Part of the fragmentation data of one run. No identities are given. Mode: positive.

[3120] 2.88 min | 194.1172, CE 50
[
58.0651: 29
59.0115: 24
135.0441: 100
194.1177: 50
]

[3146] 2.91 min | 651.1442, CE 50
[
482.1164: 19
483.1265: 50
497.1378: 45
498.1495: 40
541.1368: 28
542.1403: 27
557.1626: 41
592.1323: 23
615.1680: 100
651.1476: 24
]

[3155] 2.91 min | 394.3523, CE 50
[
81.4182: 90
96.4947: 100
217.1905: 86
]

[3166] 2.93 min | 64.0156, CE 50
[
56.0962: 100
]

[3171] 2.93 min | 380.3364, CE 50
[
150.4423: 100
151.9595: 90
177.3692: 93
181.7256: 83
312.8971: 99
]

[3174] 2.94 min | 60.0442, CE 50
[
42.0337: 1
43.0178: 32
60.0443: 100
]

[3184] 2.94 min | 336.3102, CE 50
[
79.9764: 100
103.3228: 86
134.6732: 86
308.8128: 93
]

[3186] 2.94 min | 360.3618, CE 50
[
56.4661: 36
63.7246: 32
91.0542: 100
94.9984: 39
121.2443: 33
123.7551: 33
145.5607: 33
159.2304: 34
360.3645: 79
]

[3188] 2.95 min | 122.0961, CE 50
[
53.3351: 8
81.9383: 7
119.5682: 8
122.0963: 100
]

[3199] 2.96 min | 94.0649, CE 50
[
47.4803: 13
94.0650: 100
]

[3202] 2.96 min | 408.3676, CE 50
[
53.2025: 77
56.0785: 76
73.4271: 77
94.1649: 81
105.7866: 74
175.5044: 79
394.3403: 100
]

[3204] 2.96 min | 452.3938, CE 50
[
113.0534: 100
125.1800: 95
164.1476: 93
]

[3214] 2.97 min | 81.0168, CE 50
[
40.0181: 13
65.9937: 27
81.0170: 100
]

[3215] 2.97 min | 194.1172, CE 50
[
58.0650: 27
61.9544: 20
135.0441: 100
194.1178: 71
]

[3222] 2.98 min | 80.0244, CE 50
[
62.4558: 21
80.0245: 100
]

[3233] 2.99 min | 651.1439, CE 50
[
482.1204: 38
483.1253: 43
497.1439: 37
498.1495: 43
542.1403: 41
556.1529: 23
557.1624: 65
600.1500: 21
615.1650: 100
651.1528: 20
]

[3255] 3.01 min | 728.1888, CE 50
[
94.3301: 100
114.4086: 75
143.7150: 80
]

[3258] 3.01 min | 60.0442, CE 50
[
42.0337: 1
43.0178: 31
60.0443: 100
]

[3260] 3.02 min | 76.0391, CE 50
[
49.1886: 22
76.0394: 100
]

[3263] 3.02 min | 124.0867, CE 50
[
51.9591: 82
124.0867: 100
]

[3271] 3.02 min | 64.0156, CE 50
[
49.4212: 77
51.0333: 100
]

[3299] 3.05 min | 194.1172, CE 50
[
45.1882: 28
91.5672: 26
107.0492: 33
135.0440: 100
194.1178: 69
]

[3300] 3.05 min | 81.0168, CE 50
[
40.0182: 24
54.0337: 28
64.9397: 12
65.9933: 22
81.0168: 100
]

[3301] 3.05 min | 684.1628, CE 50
[
115.0113: 100
594.1680: 93
]

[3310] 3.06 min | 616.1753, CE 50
[
467.0942: 4
468.1016: 7
481.1108: 3
482.1187: 10
483.1265: 19
496.1337: 6
497.1419: 61
498.1497: 95
557.1628: 90
616.1759: 100
]

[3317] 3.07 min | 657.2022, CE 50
[
87.4292: 92
94.5600: 82
377.5081: 100
]

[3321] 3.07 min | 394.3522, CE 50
[
51.5274: 83
52.8374: 80
67.4990: 84
180.3813: 100
188.1335: 90
207.2678: 84
353.2534: 82
]

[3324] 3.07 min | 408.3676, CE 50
[
78.5771: 100
91.9549: 99
121.5250: 76
175.8646: 82
242.2680: 83
346.4456: 93
]

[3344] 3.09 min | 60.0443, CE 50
[
42.0338: 1
43.0178: 34
60.0443: 100
]

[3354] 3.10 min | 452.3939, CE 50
[
54.2211: 69
71.7686: 72
76.1012: 66
89.0594: 100
91.4363: 77
127.7557: 75
133.4367: 70
229.6565: 76
]

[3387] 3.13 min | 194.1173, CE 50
[
43.8438: 31
58.1150: 25
80.5358: 25
83.9658: 21
94.5172: 29
132.7238: 26
135.0443: 100
191.6663: 24
194.1175: 63
]

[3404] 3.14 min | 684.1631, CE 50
[
99.2277: 100
125.3680: 95
235.4218: 84
272.5480: 75
345.5577: 82
519.8335: 86
521.1447: 88
]

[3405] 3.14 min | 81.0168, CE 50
[
40.0181: 78
54.0338: 41
65.9936: 35
81.0168: 100
]

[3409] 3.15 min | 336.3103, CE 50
[
66.3737: 87
78.0040: 98
80.7459: 89
85.2540: 98
85.5920: 94
89.7859: 100
182.3114: 99
182.7803: 83
]

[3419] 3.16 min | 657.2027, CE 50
[
99.1108: 79
112.2993: 80
112.9006: 100
161.5882: 80
]

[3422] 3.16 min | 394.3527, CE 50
[
55.7910: 86
56.8912: 83
113.6250: 100
]

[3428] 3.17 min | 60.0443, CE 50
[
42.0337: 1
43.0178: 30
60.0443: 100
]

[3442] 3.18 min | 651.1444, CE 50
[
243.7935: 36
482.1221: 46
497.1404: 80
498.1508: 53
557.1618: 48
615.1716: 100
]

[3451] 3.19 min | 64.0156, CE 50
[
43.7756: 100
53.7866: 82
]

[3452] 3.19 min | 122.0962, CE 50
[
122.0716: 34
122.0962: 100
]

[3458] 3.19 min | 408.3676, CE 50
[
56.9290: 95
80.8069: 100
110.2412: 84
149.6407: 90
293.7185: 92
386.1488: 96
]

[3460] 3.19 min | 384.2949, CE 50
[
70.9480: 92
71.2935: 94
350.5745: 100
]

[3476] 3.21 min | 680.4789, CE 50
[
84.8146: 87
94.5181: 100
99.8577: 93
155.3913: 96
193.7894: 95
316.4155: 94
429.0430: 100
]

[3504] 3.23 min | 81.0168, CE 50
[
64.7310: 11
65.9935: 16
81.0170: 100
]

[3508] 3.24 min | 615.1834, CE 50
[
77.1090: 22
496.1491: 42
497.1588: 100
556.1692: 86
615.1838: 93
]

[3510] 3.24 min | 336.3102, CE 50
[
63.7274: 83
67.3809: 100
225.8970: 86
253.6713: 83
]

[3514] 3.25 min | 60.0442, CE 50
[
42.0337: 1
43.0178: 35
44.0494: 1
45.0572: 1
60.0443: 100
]

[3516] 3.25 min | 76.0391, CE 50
[
76.0393: 100
]

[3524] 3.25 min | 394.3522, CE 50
[
51.1426: 85
53.3668: 86
54.7046: 88
57.9064: 78
62.5381: 97
82.7032: 100
190.6328: 86
319.3587: 99
]

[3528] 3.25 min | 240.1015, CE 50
[
94.5655: 23
140.2113: 25
154.0793: 22
228.4014: 24
240.1018: 100
]

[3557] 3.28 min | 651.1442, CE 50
[
71.0005: 29
97.9111: 31
185.1445: 32
250.1232: 32
483.1281: 99
497.1439: 90
498.1458: 75
557.1627: 100
615.1691: 99
]

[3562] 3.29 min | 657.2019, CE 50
[
89.4983: 98
134.4425: 99
274.1274: 94
298.4293: 99
353.7820: 100
]

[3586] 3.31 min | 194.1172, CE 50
[
58.0649: 43
104.9282: 25
107.0490: 50
135.0446: 100
194.1180: 78
]

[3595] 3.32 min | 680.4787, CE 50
[
116.9586: 88
129.9716: 83
385.0203: 95
545.2770: 100
]

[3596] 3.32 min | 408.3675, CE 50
[
119.0516: 83
181.8617: 87
222.0470: 82
269.2440: 100
]

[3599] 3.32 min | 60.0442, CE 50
[
42.0338: 1
43.0178: 37
44.0494: 2
45.0572: 2
60.0443: 100
]

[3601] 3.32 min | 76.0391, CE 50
[
40.9667: 32
76.0393: 100
]

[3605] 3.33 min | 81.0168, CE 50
[
41.8979: 16
43.0580: 16
54.4480: 15
70.3851: 21
77.3917: 17
81.0169: 100
]

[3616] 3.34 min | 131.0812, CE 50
[
44.0494: 100
61.9820: 81
88.0746: 86
94.8801: 90
122.0478: 87
]

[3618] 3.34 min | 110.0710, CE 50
[
40.2005: 19
43.4009: 17
43.6870: 17
47.5644: 15
57.9064: 16
110.0714: 100
]

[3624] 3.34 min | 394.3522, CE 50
[
58.3204: 41
59.4021: 36
76.7289: 39
107.5422: 41
108.2339: 45
193.7635: 39
255.8822: 39
394.3473: 100
]

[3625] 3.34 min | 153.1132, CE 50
[
43.1716: 98
50.2074: 83
61.3475: 100
136.2787: 91
]

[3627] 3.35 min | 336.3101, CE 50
[
75.5792: 100
82.5046: 81
85.0012: 76
101.8341: 80
136.6611: 86
168.1209: 82
231.5176: 86
278.0505: 93
295.6045: 79
]

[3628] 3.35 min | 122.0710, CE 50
[
86.5053: 77
122.0712: 100
]

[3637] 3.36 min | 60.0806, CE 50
[
42.0338: 3
43.0178: 100
44.0494: 6
45.0572: 5
60.0807: 63
]

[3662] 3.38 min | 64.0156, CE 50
[
40.0275: 77
44.2306: 77
45.8296: 76
46.4344: 83
49.0397: 79
54.5308: 77
57.4795: 79
58.3618: 77
59.6139: 76
61.7087: 100
]

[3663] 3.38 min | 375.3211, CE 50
[
55.6022: 82
132.9611: 100
137.7642: 82
175.6333: 89
368.4192: 92
]

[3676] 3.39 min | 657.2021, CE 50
[
117.9094: 81
132.9333: 97
217.9258: 96
270.0461: 100
]

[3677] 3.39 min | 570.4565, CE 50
[
89.0599: 100
387.7830: 65
]

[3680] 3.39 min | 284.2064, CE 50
[
54.4915: 89
57.5887: 82
64.2969: 82
68.1895: 100
95.2756: 88
100.3421: 84
111.1316: 90
114.5085: 87
129.4235: 79
142.7912: 81
]

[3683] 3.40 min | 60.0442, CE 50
[
42.0338: 1
43.0178: 36
44.0494: 2
45.0572: 2
60.0443: 100
]

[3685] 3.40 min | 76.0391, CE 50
[
59.4258: 28
62.2758: 21
70.1861: 21
76.0394: 100
]

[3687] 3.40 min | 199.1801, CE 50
[
74.0965: 100
199.1808: 24
]

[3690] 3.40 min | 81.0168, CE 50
[
65.7774: 15
65.9937: 14
70.4562: 15
81.0168: 100
]

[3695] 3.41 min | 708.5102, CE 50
[
327.0773: 93
383.1396: 69
439.2008: 72
495.2689: 100
551.3242: 74
607.3933: 81
]

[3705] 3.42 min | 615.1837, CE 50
[
99.8606: 27
138.9297: 25
282.7919: 21
346.0874: 25
482.1378: 30
496.1491: 75
497.1560: 68
556.1698: 64
615.1846: 100
]

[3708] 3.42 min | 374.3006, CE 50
[
82.2483: 93
98.0640: 92
105.9752: 100
132.3479: 96
276.3896: 79
]

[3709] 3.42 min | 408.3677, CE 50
[
52.4875: 87
60.4509: 82
83.7584: 85
111.3565: 95
242.9339: 100
250.7805: 80
]

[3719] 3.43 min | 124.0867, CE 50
[
124.0396: 100
124.0585: 60
124.0757: 50
124.0866: 24
]

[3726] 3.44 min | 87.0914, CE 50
[
60.5103: 72
87.0915: 100
]

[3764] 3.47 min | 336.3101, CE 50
[
55.2495: 100
126.0640: 93
157.1213: 98
]

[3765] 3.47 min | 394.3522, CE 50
[
51.3050: 96
62.4661: 89
114.9436: 92
387.8837: 100
]

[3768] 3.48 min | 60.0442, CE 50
[
42.0338: 1
43.0178: 36
44.0494: 2
45.0572: 1
60.0443: 100
]

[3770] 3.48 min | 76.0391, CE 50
[
45.1643: 27
48.0544: 24
63.4506: 26
76.0393: 100
]

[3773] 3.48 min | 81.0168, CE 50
[
46.2498: 15
57.1523: 16
65.9935: 20
74.7115: 15
77.2213: 17
78.1506: 17
81.0170: 100
]

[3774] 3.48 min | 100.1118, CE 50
[
78.8278: 22
100.1118: 100
]

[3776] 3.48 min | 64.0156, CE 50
[
47.5649: 73
57.7249: 84
59.1055: 100
]

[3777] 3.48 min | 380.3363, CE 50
[
55.3232: 95
75.8072: 100
173.3666: 100
]

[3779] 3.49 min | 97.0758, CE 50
[
97.0399: 20
97.0758: 100
]

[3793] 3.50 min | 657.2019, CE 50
[
78.0280: 90
430.3309: 100
448.7444: 92
526.4556: 92
532.7587: 98
]

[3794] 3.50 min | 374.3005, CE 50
[
50.4550: 88
50.8450: 91
56.8403: 92
57.0214: 96
82.8133: 100
99.3072: 89
158.5564: 93
181.4973: 85
]

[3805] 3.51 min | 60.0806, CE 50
[
42.0338: 4
43.0178: 100
44.0494: 3
45.0572: 2
60.0807: 31
]

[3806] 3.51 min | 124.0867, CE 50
[
124.0397: 100
124.0590: 50
124.0755: 79
124.0864: 53
]

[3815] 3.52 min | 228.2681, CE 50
[
86.0139: 40
110.1397: 43
154.1229: 43
228.2669: 100
]

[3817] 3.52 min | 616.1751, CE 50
[
467.0948: 3
468.1038: 6
481.1107: 3
482.1184: 8
483.1253: 14
496.1321: 4
497.1415: 50
498.1493: 83
557.1624: 77
616.1754: 100
]

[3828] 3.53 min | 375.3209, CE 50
[
162.5991: 92
236.0965: 100
257.2834: 91
268.0038: 88
]

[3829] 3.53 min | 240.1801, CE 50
[
56.8677: 88
65.5495: 90
77.4200: 89
91.2510: 100
92.5367: 99
96.2468: 93
198.0723: 91
]

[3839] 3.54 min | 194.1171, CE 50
[
58.0652: 44
93.0522: 26
135.0443: 100
194.1174: 73
]

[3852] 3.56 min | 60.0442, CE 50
[
42.0337: 1
43.0178: 36
60.0443: 100
]

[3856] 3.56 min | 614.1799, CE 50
[
76.0511: 16
102.0723: 19
417.9385: 20
481.1293: 22
495.1495: 58
496.1551: 75
496.2466: 22
555.1658: 86
568.8326: 20
614.1838: 100
]

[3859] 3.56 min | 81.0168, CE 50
[
40.0182: 55
54.0338: 43
64.9020: 17
65.9936: 26
81.0169: 100
]

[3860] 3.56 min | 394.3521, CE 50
[
89.0600: 80
94.5242: 78
174.6668: 63
211.0429: 62
228.4278: 70
394.3483: 100
]

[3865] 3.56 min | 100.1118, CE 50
[
47.6421: 19
55.0539: 33
78.4474: 19
83.0851: 19
88.3049: 23
88.6998: 20
100.1118: 100
]

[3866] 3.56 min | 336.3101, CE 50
[
67.6643: 82
84.0945: 92
104.7929: 88
158.9885: 84
179.9516: 100
226.3384: 87
]

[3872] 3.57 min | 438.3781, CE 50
[
62.0450: 80
89.0599: 98
224.0867: 85
267.7327: 100
]

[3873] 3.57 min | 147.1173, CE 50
[
45.0335: 22
60.0808: 24
64.9272: 11
88.0440: 19
123.9650: 17
147.1176: 100
]

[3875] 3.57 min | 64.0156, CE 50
[
49.1732: 82
53.3420: 100
]

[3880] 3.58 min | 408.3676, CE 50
[
63.0209: 90
99.0571: 100
125.9703: 79
299.9359: 90
403.2938: 81
]

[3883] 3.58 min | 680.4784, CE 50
[
89.5940: 88
147.3048: 85
166.4619: 90
331.8168: 91
538.7128: 97
627.2354: 100
]

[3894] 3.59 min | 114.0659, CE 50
[
44.0495: 90
46.0595: 8
114.0659: 100
]

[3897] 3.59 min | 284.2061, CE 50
[
73.8578: 96
80.9493: 89
112.0541: 89
113.7313: 100
129.3512: 98
147.3732: 89
]

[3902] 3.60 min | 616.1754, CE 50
[
467.0976: 2
468.1005: 3
481.1106: 2
482.1172: 5
483.1245: 9
497.1408: 28
498.1495: 52
557.1624: 59
557.2752: 2
616.1753: 100
]

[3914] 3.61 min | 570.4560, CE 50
[
235.1289: 98
280.1675: 88
422.2610: 100
509.9636: 87
]

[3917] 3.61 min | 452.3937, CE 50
[
69.7316: 100
78.5669: 90
105.2825: 100
107.7694: 93
221.1786: 93
317.2943: 94
391.4134: 99
]

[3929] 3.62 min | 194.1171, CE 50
[
50.0548: 52
54.7479: 56
67.3849: 60
72.4071: 56
94.5412: 52
135.0443: 100
]

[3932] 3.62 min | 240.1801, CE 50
[
52.5929: 83
56.5496: 89
75.4015: 100
94.3079: 80
]

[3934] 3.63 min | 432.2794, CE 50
[
76.0685: 75
89.0595: 100
180.0038: 68
194.1073: 69
289.9448: 74
380.4492: 75
394.7402: 73
]

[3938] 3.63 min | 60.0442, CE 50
[
42.0338: 1
43.0178: 35
60.0443: 100
]

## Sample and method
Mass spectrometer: Thermo Orbitrap Exploris 240
Sample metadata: run type: pooled QC; chromatography: HILIC; Atlantis Premier BEH Z-HILIC (100 x 2.1mm, 1.7um); material: Red blood cells
Study: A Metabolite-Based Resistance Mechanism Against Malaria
